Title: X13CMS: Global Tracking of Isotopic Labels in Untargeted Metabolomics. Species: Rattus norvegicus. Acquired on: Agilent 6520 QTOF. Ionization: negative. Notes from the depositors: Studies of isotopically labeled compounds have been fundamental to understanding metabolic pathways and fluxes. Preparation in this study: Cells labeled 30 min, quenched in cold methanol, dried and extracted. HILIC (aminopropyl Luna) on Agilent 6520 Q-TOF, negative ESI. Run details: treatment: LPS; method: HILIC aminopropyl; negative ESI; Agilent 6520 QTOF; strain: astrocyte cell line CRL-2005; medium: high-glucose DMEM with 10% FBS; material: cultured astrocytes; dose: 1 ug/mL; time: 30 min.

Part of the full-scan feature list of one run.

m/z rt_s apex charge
118.050 1156 3.2e5 -
330.120 1158 1.8e4 -
298.112 1162 1.5e4 1
88.040 1169 1.2e4 -
286.099 1177 3.3e4 1
215.032 1178 2.7e4 1
357.130 1180 1.3e4 -
249.041 1181 1.2e4 -
325.122 1181 1.1e4 1
247.039 1184 2.2e4 1
112.985 1184 1.3e4 -
473.070 1187 1.5e4 1
391.068 1190 2.6e4 -
228.066 1191 1.1e4 -
449.025 1192 1.4e4 1
309.065 1193 4.0e4 1
367.023 1193 2.1e4 -
204.022 1194 1.2e4 -
227.063 1195 1.2e5 -
453.070 1196 1.2e4 1
477.114 1196 1.1e4 -
145.061 1197 9.5e5 1
203.019 1197 1.7e5 -
205.016 1197 5.7e4 -
127.050 1197 2.6e4 -
313.110 1198 5.2e4 -
371.069 1198 2.5e4 -
395.112 1198 1.4e4 -
604.898 1199 1.3e4 1
285.021 1201 2.5e4 1
429.026 1201 2.0e4 1
486.983 1201 1.3e4 1
544.942 1201 1.2e4 1
546.940 1202 1.5e4 -
181.037 1205 5.7e4 -
260.977 1205 3.4e4 1
320.935 1206 1.9e4 -
183.034 1206 1.8e4 -
378.892 1206 1.3e4 -
342.978 1206 1.2e4 -
